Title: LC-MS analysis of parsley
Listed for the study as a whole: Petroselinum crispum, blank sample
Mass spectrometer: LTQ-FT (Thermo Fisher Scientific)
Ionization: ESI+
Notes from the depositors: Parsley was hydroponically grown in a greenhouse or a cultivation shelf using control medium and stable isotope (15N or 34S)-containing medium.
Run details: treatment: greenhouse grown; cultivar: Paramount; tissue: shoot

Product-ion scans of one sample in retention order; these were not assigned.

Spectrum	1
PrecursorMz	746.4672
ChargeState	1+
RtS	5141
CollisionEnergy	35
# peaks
mz[262.111] = 2174
mz[267.040] = 2091
mz[295.354] = 1899
mz[346.223] = 1658
mz[482.827] = 1921
mz[499.369] = 5869
mz[517.488] = 10000
mz[535.379] = 1783
mz[549.341] = 3127
mz[566.362] = 2098
mz[661.710] = 3240
mz[700.064] = 1866
mz[727.549] = 2935
mz[728.611] = 3645
//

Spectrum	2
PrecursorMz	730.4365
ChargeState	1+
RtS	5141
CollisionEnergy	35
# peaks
mz[279.095] = 1053
mz[349.417] = 1172
mz[459.463] = 1223
mz[486.538] = 992
mz[515.654] = 1359
mz[533.353] = 10000
mz[535.424] = 1481
mz[540.381] = 1182
mz[612.483] = 1191
mz[684.453] = 1329
mz[695.325] = 1812
mz[697.969] = 971
mz[712.401] = 2374
mz[713.197] = 2554
//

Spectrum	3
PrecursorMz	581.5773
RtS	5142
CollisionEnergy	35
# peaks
mz[278.696] = 3254
mz[287.232] = 6074
mz[391.385] = 3074
mz[407.432] = 2827
mz[437.046] = 5073
mz[493.192] = 9780
mz[507.242] = 3467
mz[517.724] = 3772
mz[521.380] = 3235
mz[525.364] = 4329
mz[535.123] = 3655
mz[537.464] = 4419
mz[545.164] = 5693
mz[563.292] = 10000
//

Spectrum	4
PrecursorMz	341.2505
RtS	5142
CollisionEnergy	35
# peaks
mz[121.063] = 404
mz[135.077] = 570
mz[247.271] = 737
mz[305.277] = 400
mz[323.249] = 10000
//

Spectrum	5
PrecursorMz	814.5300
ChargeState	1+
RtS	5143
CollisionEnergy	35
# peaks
mz[403.182] = 4216
mz[515.299] = 4099
mz[608.682] = 7197
mz[623.928] = 6094
mz[634.240] = 8745
mz[639.377] = 8115
mz[652.196] = 10000
mz[673.119] = 5049
mz[696.008] = 7690
mz[715.348] = 7754
mz[751.667] = 4216
mz[758.132] = 9580
mz[760.792] = 5718
mz[796.741] = 7939
//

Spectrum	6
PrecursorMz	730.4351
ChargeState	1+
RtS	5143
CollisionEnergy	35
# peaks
mz[267.162] = 951
mz[405.326] = 1059
mz[439.340] = 598
mz[449.416] = 831
mz[461.199] = 765
mz[491.389] = 741
mz[515.576] = 1881
mz[533.339] = 10000
mz[648.886] = 808
mz[677.295] = 779
mz[695.276] = 1062
mz[696.975] = 826
mz[712.443] = 3655
mz[713.290] = 778
//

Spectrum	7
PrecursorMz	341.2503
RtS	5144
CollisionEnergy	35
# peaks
mz[135.036] = 632
mz[243.146] = 465
mz[247.296] = 820
mz[305.328] = 419
mz[323.261] = 10000
//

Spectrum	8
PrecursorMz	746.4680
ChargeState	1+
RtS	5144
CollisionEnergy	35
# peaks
mz[435.402] = 2255
mz[474.818] = 2180
mz[505.079] = 2688
mz[511.616] = 2076
mz[517.266] = 1978
mz[518.532] = 10000
mz[535.547] = 2703
mz[557.284] = 1785
mz[567.123] = 1935
mz[622.217] = 1930
mz[647.946] = 3826
mz[688.112] = 2316
mz[704.808] = 1932
mz[729.487] = 7188
//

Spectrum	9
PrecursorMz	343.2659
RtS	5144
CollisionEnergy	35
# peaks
mz[163.036] = 623
mz[177.183] = 497
mz[221.161] = 1532
mz[245.268] = 504
mz[247.297] = 405
mz[263.207] = 832
mz[268.978] = 496
mz[287.264] = 498
mz[307.208] = 870
mz[314.381] = 1182
mz[315.321] = 403
mz[325.364] = 10000
//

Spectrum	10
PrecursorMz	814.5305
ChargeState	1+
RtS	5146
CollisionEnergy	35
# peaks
mz[299.057] = 1687
mz[362.362] = 1302
mz[371.091] = 1355
mz[464.434] = 1283
mz[507.382] = 1521
mz[609.421] = 1881
mz[652.251] = 6494
mz[667.168] = 3938
mz[675.373] = 1522
mz[679.345] = 2402
mz[685.542] = 1556
mz[757.808] = 1046
mz[778.364] = 2676
mz[796.362] = 10000
//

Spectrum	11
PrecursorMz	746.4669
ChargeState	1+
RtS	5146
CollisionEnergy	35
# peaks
mz[267.072] = 3335
mz[317.151] = 3013
mz[429.369] = 2795
mz[489.046] = 3928
mz[499.941] = 3748
mz[501.399] = 2861
mz[518.196] = 7437
mz[535.355] = 5552
mz[557.216] = 5024
mz[575.023] = 2817
mz[576.622] = 4399
mz[587.542] = 2922
mz[701.303] = 4998
mz[729.583] = 10000
//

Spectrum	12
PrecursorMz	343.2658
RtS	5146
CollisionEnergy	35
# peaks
mz[145.025] = 479
mz[163.055] = 645
mz[221.179] = 1716
mz[245.155] = 547
mz[263.259] = 798
mz[307.308] = 892
mz[314.319] = 754
mz[324.673] = 3132
mz[325.372] = 10000
//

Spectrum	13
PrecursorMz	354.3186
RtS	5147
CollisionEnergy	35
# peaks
mz[313.171] = 10000
mz[326.371] = 1818
mz[331.182] = 3408
mz[336.227] = 4160
//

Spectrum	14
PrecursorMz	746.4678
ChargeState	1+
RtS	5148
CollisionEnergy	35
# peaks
mz[351.180] = 1940
mz[453.195] = 2344
mz[472.986] = 2098
mz[485.235] = 1995
mz[518.286] = 10000
mz[535.618] = 2487
mz[567.585] = 1929
mz[584.392] = 2971
mz[617.371] = 2042
mz[622.294] = 2491
mz[700.357] = 2123
mz[701.252] = 5645
mz[728.541] = 3047
mz[729.602] = 2957
//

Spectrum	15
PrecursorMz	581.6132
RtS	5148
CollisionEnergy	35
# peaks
mz[275.071] = 3479
mz[279.121] = 1565
mz[287.120] = 3323
mz[401.245] = 1448
mz[423.256] = 2098
mz[439.328] = 2588
mz[451.287] = 2338
mz[493.281] = 2827
mz[521.365] = 2856
mz[522.219] = 1541
mz[523.301] = 1775
mz[545.086] = 1805
mz[563.220] = 10000
mz[564.211] = 3894
//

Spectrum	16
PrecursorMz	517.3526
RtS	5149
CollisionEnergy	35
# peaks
mz[227.116] = 440
mz[273.221] = 435
mz[331.130] = 421
mz[389.182] = 447
mz[407.331] = 1208
mz[425.338] = 1288
mz[443.377] = 1075
mz[481.309] = 773
mz[499.339] = 10000
//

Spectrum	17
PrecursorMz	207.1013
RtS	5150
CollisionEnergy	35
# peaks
mz[151.048] = 724
mz[175.120] = 1418
mz[176.088] = 10000
mz[177.059] = 1461
mz[179.122] = 754
mz[192.096] = 1515
//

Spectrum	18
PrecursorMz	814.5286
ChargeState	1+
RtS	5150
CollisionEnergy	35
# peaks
mz[337.316] = 4111
mz[369.174] = 2401
mz[424.114] = 3755
mz[437.319] = 9697
mz[511.351] = 10000
mz[523.542] = 4158
mz[539.378] = 3547
mz[633.501] = 2493
mz[669.388] = 3748
mz[697.689] = 2612
mz[753.591] = 3782
mz[758.013] = 2478
mz[783.446] = 2996
mz[796.578] = 3433
//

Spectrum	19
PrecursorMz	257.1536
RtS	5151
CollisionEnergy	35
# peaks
mz[105.011] = 3042
mz[117.032] = 2708
mz[130.963] = 5962
mz[141.079] = 7544
mz[145.013] = 4998
mz[155.101] = 3215
mz[159.035] = 4583
mz[160.904] = 3093
mz[169.072] = 8345
mz[171.987] = 10000
mz[173.105] = 5024
mz[187.058] = 4570
mz[229.279] = 2664
mz[239.107] = 4272
//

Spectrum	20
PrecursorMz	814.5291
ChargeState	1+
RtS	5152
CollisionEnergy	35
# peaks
mz[425.242] = 5020
mz[456.400] = 5410
mz[467.135] = 6406
mz[493.224] = 4827
mz[496.726] = 5630
mz[513.237] = 5156
mz[552.653] = 4370
mz[611.348] = 5859
mz[634.874] = 9771
mz[685.537] = 6865
mz[741.340] = 4441
mz[779.018] = 8955
mz[797.279] = 10000
mz[798.438] = 5786
//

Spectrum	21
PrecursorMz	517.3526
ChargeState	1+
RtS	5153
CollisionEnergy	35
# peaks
mz[273.133] = 435
mz[389.452] = 431
mz[407.331] = 1054
mz[425.443] = 1320
mz[443.334] = 1077
mz[481.335] = 466
mz[499.348] = 10000
//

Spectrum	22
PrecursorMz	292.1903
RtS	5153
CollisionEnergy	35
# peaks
mz[147.873] = 621
mz[232.069] = 2825
mz[234.085] = 627
mz[235.868] = 864
mz[246.090] = 701
mz[248.021] = 1005
mz[250.236] = 1434
mz[257.223] = 3955
mz[262.066] = 1442
mz[264.300] = 1091
mz[274.289] = 10000
mz[275.176] = 1331
mz[277.316] = 656
mz[282.981] = 2585
//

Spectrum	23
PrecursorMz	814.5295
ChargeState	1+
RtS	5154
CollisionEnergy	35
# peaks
mz[455.429] = 5005
mz[505.442] = 3879
mz[554.962] = 10000
mz[583.175] = 8428
mz[661.283] = 6270
mz[671.363] = 3950
mz[685.211] = 5962
mz[711.382] = 3877
mz[727.321] = 4622
mz[731.291] = 4626
mz[768.198] = 4041
mz[771.552] = 5972
mz[781.579] = 8340
mz[797.289] = 8760
//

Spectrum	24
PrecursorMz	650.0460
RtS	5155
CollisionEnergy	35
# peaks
mz[271.095] = 3330
mz[309.369] = 1282
mz[313.240] = 1014
mz[475.346] = 961
mz[562.131] = 819
mz[573.173] = 1802
mz[589.461] = 1204
mz[591.303] = 854
mz[592.505] = 1011
mz[597.091] = 922
mz[603.327] = 1003
mz[606.474] = 883
mz[631.550] = 10000
mz[632.396] = 1188
//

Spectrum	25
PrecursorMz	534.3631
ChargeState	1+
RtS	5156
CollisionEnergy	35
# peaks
mz[225.188] = 1226
mz[253.120] = 1307
mz[280.109] = 1459
mz[355.192] = 1376
mz[428.941] = 1387
mz[446.472] = 1641
mz[473.262] = 2517
mz[488.085] = 2123
mz[491.153] = 1335
mz[498.746] = 2184
mz[499.370] = 2107
mz[513.123] = 1382
mz[516.333] = 10000
mz[517.333] = 3354
//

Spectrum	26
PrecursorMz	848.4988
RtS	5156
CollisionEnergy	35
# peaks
mz[371.160] = 2040
mz[489.462] = 8374
mz[495.211] = 2585
mz[504.610] = 2942
mz[584.219] = 3188
mz[633.520] = 7949
mz[650.397] = 1880
mz[686.646] = 4570
mz[688.532] = 2172
mz[716.497] = 1849
mz[748.302] = 3027
mz[804.235] = 2551
mz[816.441] = 10000
mz[830.528] = 5410
//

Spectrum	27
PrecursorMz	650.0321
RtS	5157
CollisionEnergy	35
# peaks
mz[271.133] = 7910
mz[364.414] = 2881
mz[393.158] = 5327
mz[475.532] = 3015
mz[517.179] = 3059
mz[519.287] = 3862
mz[525.477] = 4963
mz[537.260] = 5151
mz[589.345] = 3440
mz[590.392] = 3062
mz[604.524] = 3013
mz[613.370] = 7905
mz[631.387] = 10000
mz[632.642] = 8662
//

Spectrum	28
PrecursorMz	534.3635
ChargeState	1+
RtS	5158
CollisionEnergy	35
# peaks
mz[282.169] = 3765
mz[283.232] = 1730
mz[307.290] = 1209
mz[322.127] = 1025
mz[340.049] = 1058
mz[403.290] = 1022
mz[436.423] = 929
mz[471.870] = 960
mz[473.093] = 4246
mz[473.751] = 1066
mz[488.461] = 923
mz[498.427] = 956
mz[516.261] = 10000
mz[517.180] = 3652
//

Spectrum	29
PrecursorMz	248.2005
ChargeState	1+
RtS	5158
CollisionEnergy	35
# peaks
mz[104.934] = 4709
mz[121.935] = 10000
//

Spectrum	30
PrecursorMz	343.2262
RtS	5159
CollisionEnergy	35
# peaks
mz[135.093] = 525
mz[144.977] = 505
mz[150.981] = 480
mz[163.046] = 961
mz[165.089] = 449
mz[203.138] = 470
mz[209.143] = 755
mz[221.191] = 3552
mz[259.251] = 489
mz[263.263] = 1387
mz[287.266] = 1295
mz[307.216] = 952
mz[314.360] = 1222
mz[325.273] = 10000
//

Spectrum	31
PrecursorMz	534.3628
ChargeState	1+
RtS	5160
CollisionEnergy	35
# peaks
mz[296.236] = 4265
mz[310.343] = 1433
mz[362.336] = 2279
mz[408.468] = 3262
mz[421.464] = 1646
mz[473.276] = 5537
mz[474.442] = 2311
mz[482.737] = 2157
mz[490.589] = 1395
mz[498.162] = 1476
mz[499.290] = 3833
mz[515.287] = 1978
mz[516.351] = 10000
mz[517.096] = 3694
//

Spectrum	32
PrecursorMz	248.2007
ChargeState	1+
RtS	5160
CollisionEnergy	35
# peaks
mz[104.942] = 4573
mz[121.973] = 10000
//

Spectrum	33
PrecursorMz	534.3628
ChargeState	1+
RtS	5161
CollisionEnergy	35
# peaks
mz[254.251] = 1246
mz[277.307] = 848
mz[287.301] = 1210
mz[311.203] = 1486
mz[313.350] = 820
mz[321.189] = 2260
mz[327.000] = 1232
mz[349.279] = 1167
mz[369.377] = 1147
mz[411.296] = 879
mz[460.970] = 1005
mz[475.369] = 4377
mz[477.439] = 2986
mz[517.253] = 10000
//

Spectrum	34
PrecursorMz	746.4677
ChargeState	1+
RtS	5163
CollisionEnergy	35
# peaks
mz[362.448] = 775
mz[407.034] = 871
mz[499.350] = 3340
mz[517.219] = 10000
mz[531.207] = 953
mz[559.114] = 604
mz[595.613] = 893
mz[598.283] = 613
mz[607.435] = 1879
mz[643.545] = 1647
mz[661.111] = 842
mz[699.868] = 912
mz[727.420] = 1472
mz[728.341] = 698
//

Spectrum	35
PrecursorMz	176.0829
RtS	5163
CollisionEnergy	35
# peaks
mz[160.976] = 10000
//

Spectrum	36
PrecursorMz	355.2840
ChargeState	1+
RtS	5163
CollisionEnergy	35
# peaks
mz[149.003] = 2069
mz[202.971] = 456
mz[245.286] = 2783
mz[257.151] = 748
mz[263.151] = 3965
mz[267.051] = 1232
mz[297.170] = 674
mz[299.087] = 846
mz[314.233] = 3853
mz[323.145] = 544
mz[326.381] = 1436
mz[327.316] = 1252
mz[331.907] = 2349
mz[337.253] = 10000
//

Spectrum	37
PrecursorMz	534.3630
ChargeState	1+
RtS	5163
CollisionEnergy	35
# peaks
mz[284.745] = 3057
mz[287.299] = 2991
mz[296.327] = 4404
mz[381.228] = 2427
mz[389.168] = 5591
mz[436.947] = 3577
mz[461.345] = 3916
mz[473.034] = 3853
mz[475.364] = 5913
mz[477.142] = 2644
mz[499.449] = 4915
mz[505.322] = 3020
mz[516.697] = 4607
mz[517.400] = 10000
//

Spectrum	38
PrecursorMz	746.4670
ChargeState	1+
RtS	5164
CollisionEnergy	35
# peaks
mz[408.397] = 999
mz[425.506] = 1046
mz[465.100] = 1619
mz[499.433] = 4448
mz[517.470] = 10000
mz[523.309] = 948
mz[541.136] = 1617
mz[559.294] = 1421
mz[586.801] = 1176
mz[607.228] = 1621
mz[625.311] = 1401
mz[643.345] = 918
mz[727.564] = 1246
mz[728.637] = 2343
//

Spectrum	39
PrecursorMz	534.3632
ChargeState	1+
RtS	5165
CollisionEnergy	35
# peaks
mz[254.934] = 1840
mz[284.120] = 1812
mz[287.070] = 1434
mz[305.270] = 2075
mz[333.324] = 1736
mz[417.815] = 1486
mz[421.277] = 1318
mz[435.260] = 1248
mz[447.382] = 2279
mz[475.191] = 3179
mz[477.311] = 5024
mz[516.928] = 10000
mz[519.197] = 2664
mz[519.807] = 1232
//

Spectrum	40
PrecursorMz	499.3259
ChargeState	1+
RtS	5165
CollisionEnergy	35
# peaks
mz[245.160] = 1064
mz[263.183] = 1149
mz[305.325] = 814
mz[329.250] = 585
mz[335.289] = 709
mz[337.366] = 10000
mz[353.278] = 1353
mz[371.375] = 1959
mz[389.424] = 1501
mz[407.346] = 1108
mz[445.335] = 3220
mz[463.384] = 3174
mz[480.784] = 900
mz[481.440] = 3599
//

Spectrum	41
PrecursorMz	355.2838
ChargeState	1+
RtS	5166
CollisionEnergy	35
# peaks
mz[149.106] = 1726
mz[245.272] = 3767
mz[263.183] = 5249
mz[265.145] = 546
mz[266.999] = 917
mz[281.172] = 1084
mz[297.083] = 660
mz[313.209] = 890
mz[314.268] = 3621
mz[319.326] = 635
mz[327.279] = 1819
mz[331.204] = 958
mz[332.003] = 1592
mz[337.308] = 10000
//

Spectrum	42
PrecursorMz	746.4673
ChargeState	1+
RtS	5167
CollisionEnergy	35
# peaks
mz[340.287] = 2495
mz[368.805] = 2390
mz[400.793] = 1910
mz[453.330] = 3501
mz[499.415] = 6294
mz[517.338] = 10000
mz[535.304] = 2288
mz[541.539] = 3733
mz[549.130] = 6763
mz[607.669] = 1799
mz[625.236] = 3232
mz[700.156] = 2307
mz[727.621] = 6040
mz[728.468] = 1951
//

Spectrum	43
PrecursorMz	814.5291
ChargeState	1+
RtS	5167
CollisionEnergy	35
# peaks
mz[277.081] = 5967
mz[294.271] = 9673
mz[298.195] = 4392
mz[328.233] = 4619
mz[363.219] = 4731
mz[448.182] = 6807
mz[538.503] = 6196
mz[652.430] = 10000
mz[680.501] = 5059
mz[682.307] = 7227
mz[728.351] = 7095
mz[752.452] = 7886
mz[778.971] = 5962
mz[796.402] = 6206
//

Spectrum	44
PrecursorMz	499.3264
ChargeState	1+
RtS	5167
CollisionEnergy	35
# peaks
mz[245.232] = 1478
mz[263.166] = 1647
mz[305.297] = 694
mz[329.277] = 648
mz[335.331] = 926
mz[337.342] = 10000
mz[353.284] = 1880
mz[371.367] = 2471
mz[389.195] = 1162
mz[407.282] = 1060
mz[427.440] = 856
mz[445.344] = 4414
mz[463.244] = 3127
mz[481.174] = 6162
//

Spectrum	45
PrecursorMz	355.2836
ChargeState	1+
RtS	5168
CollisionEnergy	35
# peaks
mz[134.895] = 612
mz[149.070] = 1659
mz[245.212] = 3638
mz[257.204] = 881
mz[263.195] = 6938
mz[267.116] = 1295
mz[271.065] = 878
mz[281.090] = 1113
mz[314.230] = 5122
mz[319.307] = 817
mz[326.346] = 1920
mz[327.374] = 1519
mz[332.066] = 1650
mz[337.243] = 10000
//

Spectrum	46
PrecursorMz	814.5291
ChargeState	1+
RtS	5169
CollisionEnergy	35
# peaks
mz[325.298] = 4507
mz[371.251] = 6416
mz[475.273] = 4109
mz[499.002] = 6372
mz[540.274] = 3621
mz[572.091] = 4094
mz[593.766] = 3494
mz[606.484] = 3379
mz[652.564] = 3608
mz[658.636] = 5942
mz[717.493] = 8320
mz[768.164] = 3301
mz[778.653] = 3850
mz[796.295] = 10000
//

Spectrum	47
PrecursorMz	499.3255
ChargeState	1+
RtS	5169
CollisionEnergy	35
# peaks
mz[245.272] = 1094
mz[261.284] = 637
mz[263.315] = 1415
mz[305.312] = 631
mz[317.248] = 723
mz[337.309] = 10000
mz[353.335] = 1785
mz[371.302] = 2312
mz[389.403] = 771
mz[407.334] = 978
mz[427.432] = 732
mz[445.453] = 3091
mz[463.405] = 2444
mz[481.299] = 4355
//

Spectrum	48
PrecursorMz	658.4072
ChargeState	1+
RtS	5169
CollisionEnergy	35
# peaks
mz[306.243] = 1058
mz[365.394] = 411
mz[431.409] = 573
mz[517.445] = 10000
mz[615.294] = 1199
mz[640.409] = 5708
//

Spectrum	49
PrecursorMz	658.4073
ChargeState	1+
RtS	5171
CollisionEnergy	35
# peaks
mz[306.286] = 748
mz[337.364] = 1744
mz[431.406] = 571
mz[517.365] = 10000
mz[615.380] = 1202
mz[640.449] = 5215
//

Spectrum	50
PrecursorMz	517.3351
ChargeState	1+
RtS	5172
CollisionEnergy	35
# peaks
mz[253.151] = 1539
mz[255.166] = 640
mz[271.156] = 534
mz[273.176] = 472
mz[331.242] = 462
mz[407.251] = 687
mz[425.431] = 1157
mz[443.412] = 872
mz[459.507] = 416
mz[481.434] = 551
mz[499.373] = 10000
//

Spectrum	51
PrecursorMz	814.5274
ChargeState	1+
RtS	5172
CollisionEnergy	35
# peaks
mz[254.759] = 2917
mz[402.841] = 2617
mz[415.179] = 2471
mz[505.513] = 2413
mz[598.746] = 2798
mz[602.382] = 3052
mz[634.399] = 3184
mz[651.535] = 2610
mz[681.840] = 10000
mz[746.393] = 5645
mz[770.620] = 5967
mz[795.968] = 4519
mz[796.704] = 2727
mz[797.484] = 5190
//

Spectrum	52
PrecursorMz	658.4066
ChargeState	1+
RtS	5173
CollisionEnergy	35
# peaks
mz[337.386] = 1549
mz[431.531] = 598
mz[517.397] = 10000
mz[615.292] = 1296
mz[640.419] = 5034
//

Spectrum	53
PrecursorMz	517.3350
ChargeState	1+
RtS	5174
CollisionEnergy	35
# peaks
mz[253.106] = 1771
mz[265.219] = 428
mz[267.246] = 577
mz[273.303] = 437
mz[279.215] = 496
mz[329.144] = 494
mz[407.345] = 760
mz[425.402] = 1909
mz[443.216] = 917
mz[459.215] = 411
mz[481.419] = 1311
mz[499.349] = 10000
//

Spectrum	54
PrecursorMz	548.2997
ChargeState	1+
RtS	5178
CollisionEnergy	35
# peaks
mz[190.878] = 1302
mz[211.162] = 1345
mz[248.270] = 10000
mz[263.315] = 1182
mz[301.276] = 2163
mz[307.197] = 889
mz[322.986] = 976
mz[350.900] = 931
mz[381.027] = 1278
mz[413.134] = 918
mz[513.396] = 877
mz[529.523] = 4133
mz[530.555] = 2250
mz[531.300] = 1171
//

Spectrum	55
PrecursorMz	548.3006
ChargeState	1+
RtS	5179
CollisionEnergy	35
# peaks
mz[197.032] = 908
mz[234.928] = 894
mz[248.308] = 10000
mz[251.036] = 856
mz[263.245] = 991
mz[279.284] = 1163
mz[323.156] = 912
mz[355.258] = 1617
mz[459.670] = 1597
mz[503.225] = 1489
mz[512.758] = 2218
mz[529.302] = 2263
mz[530.400] = 6499
mz[531.235] = 1385
//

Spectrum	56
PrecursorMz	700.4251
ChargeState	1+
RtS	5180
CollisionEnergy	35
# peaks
mz[253.301] = 2810
mz[255.160] = 2852
mz[393.418] = 2404
mz[405.070] = 1603
mz[467.501] = 1936
mz[485.341] = 5288
mz[503.271] = 10000
mz[521.426] = 3069
mz[552.498] = 1698
mz[612.354] = 1750
mz[629.452] = 3459
mz[656.097] = 1764
mz[664.771] = 3594
mz[682.183] = 9155
//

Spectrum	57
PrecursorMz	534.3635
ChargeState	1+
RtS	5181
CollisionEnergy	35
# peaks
mz[202.986] = 1138
mz[242.987] = 999
mz[282.225] = 1497
mz[345.885] = 3176
mz[355.188] = 1820
mz[368.824] = 1455
mz[377.075] = 1470
mz[462.485] = 1032
mz[463.295] = 2230
mz[473.373] = 1202
mz[488.586] = 2489
mz[499.242] = 10000
mz[516.259] = 5864
mz[517.315] = 3564
//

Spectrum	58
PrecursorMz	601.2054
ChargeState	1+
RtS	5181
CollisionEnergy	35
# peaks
mz[233.066] = 4805
mz[253.129] = 1310
mz[270.331] = 3027
mz[271.299] = 1766
mz[297.274] = 2532
mz[301.099] = 6426
mz[450.914] = 2852
mz[533.273] = 1378
mz[538.487] = 1455
mz[541.650] = 3164
mz[555.315] = 5493
mz[582.563] = 7637
mz[583.298] = 10000
mz[592.198] = 2070
//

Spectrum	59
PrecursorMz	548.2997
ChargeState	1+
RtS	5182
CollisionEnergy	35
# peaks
mz[207.103] = 942
mz[248.257] = 10000
mz[251.124] = 1438
mz[296.279] = 1831
mz[301.065] = 784
mz[449.080] = 686
mz[469.020] = 772
mz[489.297] = 1176
mz[502.289] = 800
mz[512.980] = 2052
mz[513.700] = 875
mz[529.359] = 2488
mz[530.196] = 3486
mz[531.024] = 798
//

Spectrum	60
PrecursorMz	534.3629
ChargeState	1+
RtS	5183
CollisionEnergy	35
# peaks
mz[267.042] = 4150
mz[283.937] = 4521
mz[296.897] = 2510
mz[355.392] = 4719
mz[361.395] = 2834
mz[402.335] = 3210
mz[485.083] = 5059
mz[492.251] = 2495
mz[497.360] = 2460
mz[499.298] = 6978
mz[515.120] = 3394
mz[516.278] = 10000
mz[517.406] = 4287
mz[518.705] = 2803
//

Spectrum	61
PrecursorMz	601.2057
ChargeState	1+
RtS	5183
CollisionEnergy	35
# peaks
mz[209.083] = 3464
mz[233.127] = 9048
mz[270.154] = 9702
mz[271.273] = 2744
mz[301.142] = 10000
mz[314.835] = 4014
mz[429.320] = 3103
mz[450.826] = 5996
mz[508.553] = 6846
mz[552.131] = 2966
mz[555.164] = 8125
mz[582.099] = 7808
mz[583.379] = 5938
mz[584.401] = 3545
//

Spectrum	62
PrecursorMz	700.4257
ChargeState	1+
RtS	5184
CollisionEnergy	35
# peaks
mz[485.033] = 3135
mz[503.411] = 10000
mz[521.436] = 2810
mz[549.724] = 1746
mz[550.532] = 1769
mz[622.766] = 2271
mz[626.685] = 2563
mz[631.910] = 2920
mz[641.169] = 2300
mz[647.203] = 2456
mz[665.220] = 3726
mz[666.336] = 1685
mz[681.450] = 2676
mz[682.422] = 3374
//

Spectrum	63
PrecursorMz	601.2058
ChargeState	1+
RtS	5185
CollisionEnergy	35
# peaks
mz[232.829] = 8384
mz[270.138] = 8838
mz[300.950] = 10000
mz[315.351] = 3013
mz[327.115] = 2566
mz[451.351] = 2759
mz[463.218] = 2432
mz[543.613] = 3840
mz[554.846] = 3140
mz[555.502] = 4409
mz[566.228] = 4250
mz[569.296] = 3989
mz[582.387] = 8232
mz[583.418] = 6729
//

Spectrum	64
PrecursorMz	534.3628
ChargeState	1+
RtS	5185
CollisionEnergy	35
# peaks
mz[178.903] = 1174
mz[282.770] = 3184
mz[296.352] = 3630
mz[298.902] = 3035
mz[355.007] = 1414
mz[381.421] = 1296
mz[388.092] = 2542
mz[403.370] = 2279
mz[408.984] = 1174
mz[461.301] = 1240
mz[499.244] = 4307
mz[515.753] = 3091
mz[516.543] = 10000
mz[517.354] = 1896
//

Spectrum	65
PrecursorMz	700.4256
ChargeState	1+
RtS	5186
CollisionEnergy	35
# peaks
mz[307.724] = 2000
mz[400.134] = 1945
mz[441.668] = 4045
mz[445.345] = 2632
mz[471.115] = 1621
mz[485.450] = 5078
mz[503.331] = 10000
mz[521.151] = 1517
mz[567.641] = 1603
mz[628.827] = 1698
mz[647.154] = 1599
mz[665.320] = 4534
mz[681.371] = 3018
mz[682.601] = 1527
//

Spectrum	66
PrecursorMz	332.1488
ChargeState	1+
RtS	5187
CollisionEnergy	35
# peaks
mz[301.116] = 10000
mz[313.308] = 451
//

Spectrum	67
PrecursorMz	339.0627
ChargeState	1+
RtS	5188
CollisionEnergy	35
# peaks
mz[123.019] = 824
mz[156.998] = 1119
mz[163.083] = 1089
mz[209.162] = 709
mz[222.964] = 1254
mz[237.266] = 989
mz[278.980] = 1675
mz[281.275] = 1178
mz[292.202] = 606
mz[303.285] = 1812
mz[309.927] = 923
mz[311.346] = 1532
mz[320.385] = 8428
mz[321.235] = 10000
//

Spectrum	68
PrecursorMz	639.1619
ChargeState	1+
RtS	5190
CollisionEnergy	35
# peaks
mz[313.054] = 2074
mz[389.329] = 4639
mz[409.299] = 1965
mz[425.337] = 1693
mz[449.483] = 1964
mz[451.147] = 1995
mz[563.493] = 2537
mz[565.182] = 2142
mz[579.428] = 6255
mz[597.621] = 1986
mz[607.005] = 2871
mz[611.285] = 4282
mz[620.736] = 7646
mz[621.471] = 10000
//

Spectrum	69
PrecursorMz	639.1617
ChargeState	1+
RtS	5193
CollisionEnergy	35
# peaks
mz[293.223] = 1273
mz[311.113] = 1307
mz[313.061] = 1986
mz[353.224] = 1246
mz[371.229] = 2976
mz[406.407] = 1263
mz[451.156] = 1241
mz[481.341] = 1165
mz[507.152] = 1086
mz[509.420] = 1332
mz[579.333] = 1930
mz[611.566] = 1771
mz[620.921] = 5439
mz[621.534] = 10000
//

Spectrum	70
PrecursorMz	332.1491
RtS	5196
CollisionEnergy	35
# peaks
mz[301.033] = 10000
mz[314.199] = 593
//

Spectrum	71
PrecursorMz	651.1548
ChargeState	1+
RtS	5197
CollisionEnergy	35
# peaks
mz[271.027] = 10000
mz[433.134] = 522
mz[492.416] = 521
mz[519.190] = 6284
mz[565.223] = 622
//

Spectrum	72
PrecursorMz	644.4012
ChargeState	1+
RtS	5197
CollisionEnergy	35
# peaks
mz[215.229] = 589
mz[307.211] = 506
mz[355.328] = 460
mz[373.299] = 422
mz[429.185] = 971
mz[447.435] = 10000
mz[465.243] = 2188
mz[591.272] = 4170
mz[609.221] = 969
mz[626.830] = 1182
//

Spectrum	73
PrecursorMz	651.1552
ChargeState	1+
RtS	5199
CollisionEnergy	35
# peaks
mz[271.138] = 10000
mz[475.197] = 486
mz[492.479] = 444
mz[519.102] = 6499
mz[565.283] = 504
//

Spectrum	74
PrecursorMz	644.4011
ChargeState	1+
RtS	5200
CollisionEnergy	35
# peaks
mz[215.153] = 1098
mz[307.079] = 801
mz[429.276] = 1459
mz[447.335] = 10000
mz[465.222] = 2778
mz[591.402] = 4490
mz[608.736] = 514
mz[609.422] = 808
mz[625.993] = 699
//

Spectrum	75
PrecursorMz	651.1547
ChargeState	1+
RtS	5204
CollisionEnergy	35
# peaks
mz[271.055] = 10000
mz[433.059] = 540
mz[492.412] = 532
mz[519.137] = 6392
mz[564.981] = 452
//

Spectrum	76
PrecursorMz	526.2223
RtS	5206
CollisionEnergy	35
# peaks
mz[225.178] = 2491
mz[325.252] = 3145
mz[390.444] = 1952
mz[411.260] = 3408
mz[423.364] = 4070
mz[452.548] = 2710
mz[466.417] = 2135
mz[467.487] = 3330
mz[478.555] = 6055
mz[491.729] = 2341
mz[496.225] = 5073
mz[507.617] = 2103
mz[508.599] = 10000
mz[509.326] = 7368
//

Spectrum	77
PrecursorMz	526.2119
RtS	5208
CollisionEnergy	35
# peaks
mz[274.124] = 3789
mz[283.265] = 3381
mz[357.220] = 3628
mz[361.328] = 2563
mz[362.427] = 3333
mz[391.453] = 2559
mz[465.533] = 3757
mz[479.186] = 4534
mz[481.426] = 2852
mz[491.044] = 3774
mz[496.490] = 10000
mz[507.377] = 7607
mz[508.282] = 9565
mz[509.289] = 6655
//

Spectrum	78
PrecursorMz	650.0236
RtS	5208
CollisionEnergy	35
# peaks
mz[271.331] = 1296
mz[368.251] = 1292
mz[399.174] = 2169
mz[461.487] = 1307
mz[477.485] = 963
mz[489.426] = 959
mz[491.272] = 10000
mz[492.361] = 1343
mz[536.941] = 1323
mz[575.482] = 964
mz[589.165] = 920
mz[593.442] = 1748
mz[631.368] = 3560
mz[632.248] = 1464
//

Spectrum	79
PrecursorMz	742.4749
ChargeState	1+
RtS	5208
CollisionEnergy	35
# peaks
mz[235.113] = 3811
mz[255.217] = 3770
mz[280.276] = 3281
mz[355.347] = 5498
mz[377.337] = 4993
mz[463.217] = 4602
mz[466.917] = 3621
mz[571.103] = 6201
mz[654.424] = 4368
mz[689.148] = 5410
mz[694.083] = 4229
mz[706.537] = 8076
mz[724.421] = 10000
mz[725.327] = 3679
//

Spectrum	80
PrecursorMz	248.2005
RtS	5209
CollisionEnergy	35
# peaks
mz[104.921] = 4453
mz[121.959] = 10000
//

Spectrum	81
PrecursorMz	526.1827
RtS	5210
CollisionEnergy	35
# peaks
mz[294.148] = 2411
mz[327.299] = 3882
mz[352.404] = 3040
mz[353.394] = 2144
mz[366.383] = 2378
mz[459.472] = 3149
mz[478.499] = 7427
mz[479.237] = 10000
mz[482.040] = 2966
mz[495.265] = 2385
mz[496.441] = 8257
mz[507.674] = 5239
mz[508.508] = 8281
mz[509.379] = 8057
//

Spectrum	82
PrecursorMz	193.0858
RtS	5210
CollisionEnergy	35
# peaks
mz[160.937] = 10000
//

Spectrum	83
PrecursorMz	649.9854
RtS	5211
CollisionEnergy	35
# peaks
mz[193.140] = 1007
mz[271.122] = 2151
mz[361.138] = 705
mz[399.252] = 2421
mz[447.374] = 781
mz[491.358] = 10000
mz[492.362] = 1865
mz[575.494] = 815
mz[576.223] = 797
mz[589.495] = 1263
mz[603.201] = 1331
mz[627.031] = 781
mz[631.318] = 2778
mz[632.477] = 1978
//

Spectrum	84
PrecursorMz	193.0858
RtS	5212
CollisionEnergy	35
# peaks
mz[160.978] = 10000
//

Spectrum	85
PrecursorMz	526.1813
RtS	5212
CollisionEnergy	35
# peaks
mz[237.172] = 4714
mz[314.172] = 3962
mz[327.114] = 4421
mz[383.060] = 4045
mz[394.336] = 5864
mz[408.435] = 4463
mz[478.363] = 7041
mz[479.539] = 10000
mz[480.401] = 4600
mz[491.298] = 4590
mz[498.271] = 7090
mz[507.410] = 4436
mz[508.276] = 9658
mz[509.351] = 8188
//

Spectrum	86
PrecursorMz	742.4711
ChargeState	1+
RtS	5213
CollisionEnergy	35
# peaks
mz[313.223] = 10000
mz[475.262] = 4053
mz[476.388] = 4443
mz[480.245] = 5762
mz[492.680] = 6069
mz[496.033] = 3999
mz[505.010] = 3733
mz[577.404] = 5186
mz[599.104] = 4875
mz[650.173] = 4534
mz[668.484] = 3713
mz[675.569] = 4050
mz[683.086] = 4180
mz[724.082] = 8574
//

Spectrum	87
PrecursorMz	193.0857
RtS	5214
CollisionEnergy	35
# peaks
mz[160.970] = 10000
//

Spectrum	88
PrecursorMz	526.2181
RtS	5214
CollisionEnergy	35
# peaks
mz[199.226] = 1582
mz[236.109] = 1057
mz[327.042] = 1146
mz[459.315] = 1023
mz[472.556] = 1051
mz[478.567] = 1267
mz[479.716] = 10000
mz[482.466] = 1174
mz[495.283] = 1704
mz[496.252] = 1378
mz[497.074] = 2637
mz[507.319] = 1176
mz[508.318] = 6304
mz[509.280] = 5186
//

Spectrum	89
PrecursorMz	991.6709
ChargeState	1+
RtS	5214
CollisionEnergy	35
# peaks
mz[478.476] = 1603
mz[479.396] = 3633
mz[480.364] = 1471
mz[496.397] = 4902
mz[497.332] = 10000
mz[498.442] = 6328
mz[512.347] = 844
mz[599.349] = 837
mz[600.226] = 660
mz[601.133] = 558
mz[919.428] = 405
//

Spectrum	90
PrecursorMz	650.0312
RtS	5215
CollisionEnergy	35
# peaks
mz[271.122] = 4768
mz[364.948] = 2339
mz[438.268] = 2305
mz[491.304] = 7637
mz[492.415] = 3037
mz[518.592] = 2279
mz[527.540] = 2966
mz[575.277] = 6401
mz[589.605] = 3755
mz[593.735] = 10000
mz[613.408] = 2351
mz[614.662] = 2678
mz[631.501] = 3442
mz[632.497] = 4172
//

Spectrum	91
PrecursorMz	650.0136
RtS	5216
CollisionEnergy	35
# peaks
mz[271.137] = 2600
mz[309.271] = 1433
mz[349.367] = 1353
mz[393.470] = 1466
mz[403.199] = 1406
mz[417.269] = 1248
mz[433.258] = 1523
mz[475.371] = 1445
mz[491.184] = 8027
mz[529.467] = 1794
mz[577.598] = 1521
mz[589.233] = 2534
mz[593.409] = 2111
mz[631.373] = 10000
//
